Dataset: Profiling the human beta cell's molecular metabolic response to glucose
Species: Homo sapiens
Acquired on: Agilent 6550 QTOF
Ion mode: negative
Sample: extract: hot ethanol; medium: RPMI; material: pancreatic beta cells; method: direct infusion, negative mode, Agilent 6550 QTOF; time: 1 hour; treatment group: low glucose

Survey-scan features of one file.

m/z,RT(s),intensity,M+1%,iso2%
862.792,11,1.8e4,-,-
664.895,11,1.8e4,-,-
982.989,11,1.7e4,-,-
648.693,11,1.7e4,-,-
420.786,11,1.7e4,-,-
660.671,11,1.7e4,-,-
805.984,11,1.6e4,-,-
135.030,11,1.4e4,-,-
124.007,12,5.8e4,-,-
571.164,12,5.6e4,34,-
562.951,12,5.0e4,-,-
486.795,12,4.5e4,-,-
76.957,12,3.6e4,-,-
89.024,12,3.0e4,-,-
402.819,12,2.9e4,-,-
330.885,12,2.4e4,-,-
204.921,12,2.4e4,-,-
195.051,12,2.3e4,-,-
325.183,12,2.2e4,-,-
880.760,12,2.2e4,-,-
830.851,12,2.2e4,-,-
388.844,12,2.1e4,-,-
512.812,12,2.0e4,-,-
755.025,12,2.0e4,-,-
168.989,12,1.9e4,-,-
598.784,12,1.8e4,-,-
171.139,12,1.8e4,-,-
311.974,12,1.7e4,-,-
678.870,12,1.6e4,-,-
713.037,12,1.6e4,-,-
606.936,12,1.6e4,-,-
255.233,12,7.3e5,20,2
237.262,12,2.3e5,-,-
328.888,12,1.3e5,-,-
312.916,12,1.2e5,-,-
370.876,12,7.1e4,-,-
412.864,12,5.8e4,-,-
396.892,12,4.2e4,-,-
454.185,12,2.6e4,-,-
110.975,12,1.9e4,-,-
223.028,12,1.4e4,-,-
122.970,13,6.5e5,-,-
228.940,13,1.4e5,-,-
202.924,13,1.4e5,-,-
270.928,13,1.0e5,-,-
286.900,13,6.6e4,-,-
60.987,13,6.5e4,-,-
123.969,13,3.9e4,-,-
144.963,13,2.7e4,-,-
465.000,13,2.7e4,-,-
124.966,13,2.7e4,-,-
195.981,13,2.3e4,-,-
285.270,13,1.8e4,-,-
260.884,13,1.8e4,-,-
93.046,13,1.7e4,-,-
548.976,13,1.6e4,-,-
186.952,14,4.3e5,-,-
405.171,14,2.2e5,23,-
375.345,14,5.7e4,-,-
385.166,14,1.9e4,-,-
494.193,14,1.6e4,-,-
406.046,14,1.6e4,-,-
153.868,14,1.3e4,-,-
641.104,14,1.3e4,-,-
749.100,14,1.3e4,-,-
210.016,14,1.3e4,-,-
880.539,14,1.3e4,-,-
128.035,15,8.0e4,-,-
180.934,15,2.0e4,-,-
477.186,15,1.7e4,-,-
137.031,15,1.6e4,-,-
812.540,15,1.5e4,-,-
196.000,15,1.3e4,-,-
799.239,15,1.2e4,-,-
656.303,15,1.2e4,-,-
780.579,15,1.1e4,-,-
264.909,15,1.1e4,-,-
839.557,15,1.2e4,-,-
307.078,15,1.2e4,-,-
241.217,15,1.1e4,-,-
841.572,15,1.1e4,-,-
830.599,15,1.1e4,-,-
414.256,16,3.6e4,-,-
826.606,16,2.9e4,43,-
540.051,16,2.0e4,-,-
540.161,16,1.8e4,-,-
850.609,16,1.7e4,-,-
222.922,16,1.4e4,-,-
741.525,16,1.1e4,-,-
383.048,16,9.6e3,-,-
249.149,16,9.5e3,-,-
399.024,16,9.5e3,-,-
139.007,17,8.3e4,-,-
357.038,17,1.1e4,-,-
201.038,17,1.1e4,-,-
267.065,17,1.0e4,-,-
168.042,17,9.2e3,-,-
440.090,17,1.9e4,-,-
305.076,17,1.6e4,-,-
482.078,17,1.2e4,-,-
514.260,17,1.2e4,-,-
544.965,17,9.8e3,-,-
494.967,17,9.5e3,-,-
667.453,17,8.8e3,-,-
269.248,17,8.6e3,-,-
844.945,17,8.2e3,-,-
398.102,18,9.6e4,15,12
345.087,18,4.6e4,-,-
325.081,18,2.2e4,-,-
606.072,18,1.5e4,-,-
97.931,18,1.5e4,-,-
344.091,18,1.2e4,-,-
580.962,18,1.1e4,-,-
794.948,18,9.9e3,-,-
101.924,18,9.6e3,-,-
653.438,18,9.4e3,-,-
376.121,19,2.3e4,-,-
112.985,19,2.1e4,-,-
101.933,19,1.6e4,-,-
114.932,19,1.2e4,-,-
82.978,19,1.2e4,-,-
173.081,19,1.0e4,-,-
307.212,19,8.2e3,-,-
115.920,20,2.8e5,-,-
99.925,20,2.6e5,-,-
158.975,20,1.1e5,16,-
132.923,20,6.5e4,-,-
279.232,20,2.0e4,-,-
488.236,20,1.7e4,-,-
394.974,20,1.1e4,-,-
444.971,20,1.1e4,-,-
241.055,20,9.7e3,-,-
644.958,20,9.7e3,-,-
297.242,20,9.7e3,-,-
116.928,20,2.2e5,-,-
100.933,20,1.3e5,-,-
534.226,20,2.6e4,-,-
117.928,20,2.3e4,-,-
113.926,20,1.5e4,-,-
320.233,20,1.1e4,-,-
238.948,20,1.0e4,-,-
119.924,21,6.8e4,-,-
130.992,21,1.8e4,-,-
97.975,21,1.3e4,-,-
513.273,22,2.7e4,33,-
118.924,22,5.4e5,-,-
180.011,22,2.3e4,17,-
120.923,22,1.8e4,-,-
85.007,22,1.6e4,-,-
293.197,22,8.3e3,-,-
138.023,23,9.8e5,9,-
93.017,23,3.4e4,-,-
93.034,23,2.1e4,-,-
100.951,23,2.0e4,-,-
115.076,23,1.4e4,-,-
226.013,23,1.3e4,-,-
131.929,24,1.3e4,-,-
149.979,24,1.1e4,-,-
357.930,25,4.2e4,-,-
581.957,25,2.8e4,-,-
140.960,25,1.3e4,-,-
151.996,25,1.1e4,-,-
180.989,26,1.8e4,-,-
299.034,26,1.4e4,-,-
171.102,26,1.1e4,-,-
453.949,26,1.1e4,-,-
259.983,26,8.4e3,-,-
941.002,28,7.8e4,-,-
469.943,28,2.6e4,-,-
152.992,28,2.2e4,-,-
87.003,28,1.2e4,-,-
78.965,28,7.2e4,-,-
101.967,30,2.4e4,-,-
98.972,30,5.3e5,-,-
140.019,30,5.9e4,-,-
99.971,30,3.3e4,-,-
245.917,30,2.6e4,-,-
229.922,30,1.9e4,-,-
215.982,30,9.0e3,-,-
100.967,31,4.4e5,-,-
168.972,31,2.3e5,-,-
942.005,31,1.3e4,-,-
200.892,31,1.1e4,-,-
137.892,31,9.4e3,-,-
940.000,32,4.1e5,-,-
167.975,32,5.9e4,-,-
715.972,32,3.5e4,-,-
102.964,32,1.6e4,-,-
169.971,32,1.6e4,-,-
170.969,32,9.0e3,-,-
345.087,33,2.5e4,-,-
374.251,34,1.5e6,-,-
238.097,34,1.5e6,-,-
375.249,34,1.3e6,23,2
239.091,34,1.3e6,18,2
497.172,34,1.1e6,27,13
259.074,34,8.7e5,12,5
279.080,34,7.9e5,11,6
374.341,34,4.5e5,-,-
237.228,34,3.6e5,-,-
